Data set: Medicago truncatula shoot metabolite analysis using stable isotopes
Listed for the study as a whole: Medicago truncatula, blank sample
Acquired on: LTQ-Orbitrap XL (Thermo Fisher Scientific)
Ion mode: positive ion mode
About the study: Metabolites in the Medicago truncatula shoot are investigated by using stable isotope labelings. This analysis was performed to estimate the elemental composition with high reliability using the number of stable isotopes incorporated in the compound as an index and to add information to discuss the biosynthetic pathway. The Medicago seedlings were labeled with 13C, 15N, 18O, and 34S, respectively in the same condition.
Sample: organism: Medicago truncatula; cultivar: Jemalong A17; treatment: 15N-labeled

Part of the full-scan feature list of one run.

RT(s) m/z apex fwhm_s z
1210 305.124 2.2e5 7 -
1210 231.050 1.8e5 11 -
1210 792.440 1.3e5 9 1
1210 459.185 1.1e5 13 1
1211 390.213 4.9e5 9 1
1211 726.356 2.5e5 7 -
1211 345.155 2.3e5 9 1
1211 731.311 1.9e5 7 1
1211 362.182 1.3e5 9 -
1211 183.102 1.3e5 9 -
1211 408.224 1.1e5 10 -
1213 233.591 3.9e5 10 2
1213 773.397 3.0e5 6 -
1213 693.288 2.7e5 10 1
1213 790.424 1.8e5 8 -
1213 107.086 1.8e5 10 -
1213 607.130 1.7e5 8 1
1213 471.155 1.3e5 10 -
1213 222.083 1.3e5 10 -
1213 715.270 1.2e5 11 -
1213 137.096 1.2e5 10 -
1213 213.078 1.2e5 8 2
1215 476.177 2.8e5 8 1
1215 538.287 1.7e5 8 -
1215 417.119 1.6e5 10 -
1215 481.132 1.3e5 8 -
1215 331.150 1.2e5 8 -
1215 400.182 1.2e5 8 -
1217 225.089 1.7e5 10 -
1217 455.249 1.4e5 8 -
1217 613.179 1.4e5 10 -
1217 224.092 1.1e5 10 -
1219 193.537 3.2e5 10 2
1219 309.093 1.7e5 12 -
1219 391.045 1.4e5 10 -
1219 330.072 1.3e5 10 -
1219 635.161 1.3e5 10 1
1221 460.312 2.5e5 10 1
1221 439.218 1.7e5 14 1
1221 379.101 1.7e5 8 1
1221 195.065 1.6e5 8 -
1221 806.330 1.4e5 8 -
1221 357.118 1.2e5 8 -
1221 348.148 1.1e5 8 -
1223 370.244 5.1e5 8 1
1223 369.191 2.4e5 11 1
1223 432.281 1.4e5 8 -
1225 289.071 3.9e5 9 1
1225 451.124 2.4e5 9 -
1225 510.255 1.7e5 9 -
1225 473.106 1.2e5 9 -
1227 697.273 1.2e5 13 1
1227 365.135 1.2e5 9 1
1230 209.154 3.7e5 11 -
1230 227.164 2.7e5 9 -
1230 234.599 2.3e5 9 -
1230 371.207 1.9e5 9 -
1230 374.145 1.4e5 11 1
1230 389.218 1.3e5 9 -
1230 551.188 1.3e5 11 -
1230 214.086 1.2e5 9 -
1232 345.116 3.6e5 11 1
1232 249.061 2.9e5 9 -
1232 565.156 2.0e5 9 1
1232 368.192 2.0e5 11 -
1234 513.195 4.1e5 8 1
1234 489.197 3.7e5 11 1
1234 455.192 2.2e5 8 -
1234 265.084 2.0e5 11 -
1234 536.271 1.7e5 8 1
1234 191.143 1.4e5 13 -
1234 364.197 1.4e5 11 -
1234 238.202 1.2e5 30 -
1234 185.117 1.1e5 11 -
1234 352.161 1.1e5 11 -
1236 392.228 5.0e5 11 1
1236 406.208 4.6e5 9 1
1236 209.117 2.8e5 9 -
1236 434.166 2.0e5 9 -
1236 411.163 1.9e5 9 1
1236 434.239 1.6e5 9 -
1236 369.152 1.2e5 9 -
1238 375.127 5.6e5 9 1
1238 353.145 2.9e5 9 1
1238 177.112 2.2e5 9 -
1238 216.563 2.0e5 9 -
1238 398.203 1.6e5 9 -
1238 493.172 1.3e5 9 -
1238 381.176 1.2e5 11 -
1240 444.245 5.0e5 9 1
1240 348.148 2.8e5 9 1
1240 459.205 2.8e5 9 1
1240 593.151 2.1e5 15 1
1240 427.218 1.9e5 9 -
1240 449.200 1.7e5 9 -
1240 492.245 1.3e5 9 -
1240 309.118 1.2e5 9 -
1240 265.165 1.2e5 9 -
1240 472.276 1.1e5 9 -
1243 432.260 1.4e5 11 1
1245 387.202 4.9e5 8 1
1245 417.174 4.2e5 8 1
1245 440.250 3.4e5 8 1
1245 249.061 2.6e5 8 -
1245 377.181 2.5e5 8 1
1245 412.218 2.1e5 10 -
1245 225.149 1.6e5 11 -
1245 217.073 1.4e5 8 -
1245 409.184 1.2e5 11 -
1247 129.128 1.8e5 14 -
1247 492.208 1.3e5 8 -
1249 180.570 7.1e5 8 2
1249 390.140 5.3e5 10 1
1249 300.133 5.3e5 8 2
1249 452.213 4.4e5 8 1
1249 309.191 3.9e5 12 1
1249 583.295 3.6e5 8 -
1249 365.112 3.2e5 10 1
1249 169.062 3.0e5 10 -
1249 147.138 2.5e5 10 -
1249 457.169 2.0e5 8 1
1249 151.112 2.0e5 8 -
1249 395.096 1.7e5 10 -
1249 331.173 1.5e5 12 1
1249 435.187 1.5e5 8 1
1249 354.249 1.4e5 10 1
1251 449.281 1.4e5 8 -
1253 398.203 2.5e5 10 -
1253 238.071 1.8e5 8 -
1253 363.165 1.3e5 10 -
1255 359.171 3.0e5 8 1
1255 463.124 2.1e5 10 -
1255 364.153 1.9e5 10 -
1255 412.201 1.8e5 8 -
1255 207.138 1.4e5 10 -
1255 409.211 1.3e5 10 -
1255 454.229 1.1e5 14 1
1257 346.142 7.1e5 10 1
1257 363.156 2.9e5 10 1
1257 408.214 2.1e5 10 -
1257 532.193 1.8e5 8 1
1257 385.138 1.5e5 10 -
1257 504.339 1.5e5 10 -
1257 476.307 1.4e5 8 -
1257 530.214 1.2e5 11 -
1259 612.251 1.8e5 8 1
1259 622.254 1.7e5 8 -
1259 410.204 1.2e5 31 -
1259 384.187 1.2e5 17 1
1259 422.239 1.1e5 8 -
1259 517.229 1.1e5 8 -
1261 414.198 4.0e5 9 -
1261 492.245 2.7e5 9 1
1261 379.160 2.2e5 9 1
1261 352.161 1.8e5 9 -
1261 472.203 1.6e5 9 -
1261 419.153 1.5e5 9 -
1261 323.098 1.2e5 9 -
1263 145.122 7.0e5 7 1
1263 389.218 5.0e5 9 1
1265 658.235 3.0e5 8 1
1265 127.112 2.1e5 8 -
1265 535.146 2.1e5 8 -
1265 193.578 2.1e5 8 -
1265 623.198 1.6e5 8 -
1265 109.101 1.3e5 8 -
1267 654.298 1.3e5 8 -
1267 651.285 1.2e5 8 -
1267 323.088 1.1e5 8 -
1269 342.108 6.3e5 10 2
1269 190.049 2.8e5 12 2
1269 645.261 2.8e5 10 -
1269 363.156 2.7e5 8 -
1269 365.150 1.6e5 8 1
1269 364.153 1.5e5 8 -
1269 181.044 1.1e5 10 -
1269 380.182 1.1e5 10 -
1269 349.140 1.1e5 16 -
1271 368.192 7.1e5 10 1
1271 667.243 5.7e5 10 1
1271 305.124 5.2e5 10 1
1271 387.202 4.5e5 10 1
1271 231.050 4.1e5 10 1
1271 1003.405 3.2e5 8 1
1271 683.208 2.5e5 10 1
1271 361.081 2.1e5 12 1
1271 407.087 2.0e5 12 1
1271 225.149 1.9e5 19 1
1271 287.113 1.7e5 10 -
1271 127.039 1.6e5 12 -
1271 341.158 1.5e5 10 -
1271 1007.393 1.4e5 8 -
1271 367.098 1.4e5 12 -
1271 1006.395 1.3e5 8 -
1271 571.188 1.2e5 8 -
1271 726.336 1.1e5 8 1
1271 698.304 1.1e5 10 -
1273 610.272 1.3e5 25 1
1273 409.184 1.1e5 10 -
1275 624.287 3.2e5 11 1
1275 514.219 3.1e5 9 -
1275 517.210 2.6e5 9 -
1275 698.288 2.1e5 31 1
1275 515.217 2.0e5 9 -
1275 516.213 1.9e5 9 -
1277 658.235 3.8e5 9 1
1277 352.161 2.5e5 11 1
1277 623.198 1.9e5 9 1
1277 290.197 1.2e5 20 1
1280 445.135 6.0e5 9 1
1280 324.202 4.4e5 9 1
1280 462.161 3.0e5 9 1
1280 492.172 2.3e5 9 -
1280 493.135 2.0e5 9 -
1280 467.117 1.7e5 9 -
1280 193.578 1.7e5 9 -
1280 454.229 1.6e5 17 1
1280 127.112 1.4e5 9 -
1280 360.129 1.2e5 9 -
1280 550.250 1.2e5 11 -
1280 109.101 1.1e5 9 -
1280 219.100 1.1e5 9 -
1282 475.145 3.9e5 11 -
1282 508.240 2.7e5 11 1
1282 503.119 1.5e5 11 -
1282 175.148 1.4e5 11 -
1284 326.181 1.6e5 9 -
1284 281.165 1.4e5 9 -
1287 495.185 4.3e5 9 1
1287 207.138 2.9e5 9 -
1287 518.260 2.4e5 9 1
1287 455.192 2.2e5 9 1
1287 378.140 2.0e5 9 -
1287 256.078 1.7e5 9 -
1289 405.202 7.2e5 10 1
1289 409.176 5.9e5 8 1
1289 404.205 3.8e5 10 -
1289 407.182 3.6e5 8 1
1289 408.179 2.9e5 10 -
1289 403.208 2.2e5 10 -
1289 437.202 1.8e5 10 1
1289 454.234 1.1e5 6 -
1289 223.133 1.1e5 10 -
1291 393.176 4.5e5 9 1
1291 679.282 3.4e5 9 1
1291 387.202 2.7e5 11 1
1291 696.309 1.9e5 7 1
1291 459.184 1.9e5 9 1
1291 375.166 1.6e5 9 -
1291 717.291 1.3e5 10 1
1291 415.158 1.2e5 7 -
1294 806.364 4.4e5 9 1
1294 389.143 3.9e5 8 1
1294 519.183 2.5e5 14 1
1294 884.414 1.3e5 9 1
1294 353.150 1.3e5 10 -
1294 209.159 1.1e5 14 -
1296 107.384 6.8e5 7 -
1296 412.219 6.2e5 8 1
1296 968.403 4.3e5 7 2
1296 439.197 3.9e5 10 1
1296 513.166 3.7e5 10 1
1296 107.496 3.3e5 7 -
1296 151.112 2.9e5 10 -
1296 858.399 2.8e5 7 1
1296 987.376 2.6e5 10 1
1296 227.165 2.6e5 16 1
1296 167.143 2.4e5 8 -
1296 311.098 2.4e5 8 -
1296 293.087 2.3e5 8 -
1296 559.171 1.8e5 16 1
1296 107.935 1.7e5 7 -
1296 191.143 1.5e5 10 -
1296 275.077 1.5e5 8 -
1296 421.187 1.5e5 8 1
1296 528.130 1.5e5 10 -
1296 529.138 1.3e5 12 1
1296 993.394 1.2e5 10 1
1296 994.488 1.1e5 7 1
1297 550.251 1.2e5 8 -
1299 328.062 2.8e5 9 1
1299 327.065 1.3e5 9 -
1301 231.100 5.6e5 9 1
1301 277.600 3.1e5 16 2
1301 230.103 2.2e5 9 -
1301 658.235 1.5e5 9 1
1303 448.182 2.7e5 9 1
1303 431.156 2.5e5 9 1
1303 380.192 2.2e5 9 1
1303 826.372 2.2e5 9 1
1303 266.091 1.5e5 9 2
1304 383.207 2.6e5 8 -
1304 540.245 1.4e5 10 -
1304 709.199 1.3e5 8 1
1304 398.203 1.3e5 9 -
1304 183.102 1.1e5 9 -
1306 377.220 4.4e5 8 1
1306 219.100 3.0e5 8 1
1306 576.266 2.3e5 10 -
1306 397.186 2.0e5 8 -
1306 523.146 1.6e5 10 1
1306 218.103 1.2e5 8 -
1306 559.239 1.2e5 10 -
1306 889.349 1.1e5 10 1
1308 216.065 5.4e5 8 2
1308 231.050 2.3e5 12 1
1308 431.123 1.8e5 8 -
1308 357.155 1.3e5 8 -
1308 884.414 1.2e5 10 1
1308 105.018 1.2e5 8 -
1313 323.088 3.0e5 12 1
1313 450.161 1.9e5 8 -
1313 433.135 1.8e5 8 1
1315 357.116 4.9e5 20 1
1315 274.069 3.5e5 10 1
1315 187.044 1.6e5 8 -
1315 175.039 1.4e5 16 2
1315 234.076 1.2e5 10 -
1315 297.145 1.2e5 12 -
1315 104.034 1.1e5 10 -
1315 453.234 1.1e5 27 -
1317 495.185 3.2e5 12 1
1317 207.138 2.7e5 14 1
1317 518.261 1.7e5 12 1
1317 256.078 1.3e5 12 -
1317 455.192 1.1e5 12 1
1319 457.208 4.3e5 8 1
1319 365.085 3.9e5 10 1
1319 629.243 3.8e5 8 1
1319 211.542 3.8e5 10 2
1319 469.265 3.4e5 8 1
1319 490.229 3.3e5 16 1
1319 475.218 3.3e5 10 1
1319 556.261 2.9e5 10 1
1319 521.224 2.0e5 10 1
1319 652.319 1.5e5 8 -
1319 290.197 1.4e5 18 1
1319 388.161 1.4e5 10 -
1319 539.234 1.3e5 10 -
1319 438.198 1.2e5 10 -
1319 561.216 1.1e5 8 1
1321 681.278 2.6e5 14 1
1321 685.265 1.2e5 14 1
1323 384.187 4.5e5 10 -
1323 468.245 4.2e5 10 1
1323 349.150 3.4e5 10 1
1323 289.165 2.6e5 10 1
1323 431.156 2.0e5 10 1
1323 389.142 1.8e5 10 1
1323 412.218 1.6e5 10 1
1323 381.249 1.4e5 14 1
1323 436.182 1.4e5 8 -
1325 514.219 2.6e5 10 -
1325 448.182 2.4e5 10 1
1325 506.224 2.2e5 10 1
1325 517.210 2.0e5 10 1
1325 515.217 1.8e5 10 -
1325 516.213 1.7e5 8 -
1325 653.258 1.6e5 8 1
1325 446.239 1.4e5 10 -
1325 403.137 1.2e5 10 -
1325 175.538 1.1e5 12 -
1325 275.066 1.1e5 12 -
1327 423.163 5.2e5 10 1
1327 439.128 3.3e5 10 1
1327 401.181 2.5e5 10 1
1327 402.140 2.0e5 10 -
1327 818.382 1.9e5 8 -
1327 485.134 1.4e5 8 -
1328 347.168 5.1e5 10 1
1328 342.213 4.7e5 10 1
1328 163.133 2.7e5 10 -
1330 364.197 5.6e5 10 1
1330 339.150 4.8e5 8 1
1330 417.119 4.8e5 8 1
1330 338.153 3.0e5 8 -
1330 369.153 2.3e5 20 1
1330 651.267 1.7e5 8 -
1330 167.107 1.4e5 20 -
1330 185.118 1.2e5 20 -
1330 392.229 1.2e5 18 1
1332 575.179 3.9e5 8 1
1332 182.081 3.8e5 10 -
1332 183.078 3.1e5 10 -
1332 343.127 2.4e5 8 -
1332 303.134 2.0e5 10 -
1332 366.203 1.9e5 10 1
1332 345.121 1.6e5 8 -
1332 344.124 1.6e5 10 -
1332 305.128 1.5e5 8 -
1332 304.131 1.5e5 8 -
1332 574.182 1.4e5 8 -
1332 572.188 1.4e5 8 -
1332 367.200 1.4e5 10 -
1334 296.090 1.7e5 8 -
1334 469.265 1.7e5 10 -
1334 229.084 1.3e5 10 -
1334 376.179 1.1e5 8 -
1336 406.148 1.5e5 8 -
1336 374.145 1.5e5 10 -
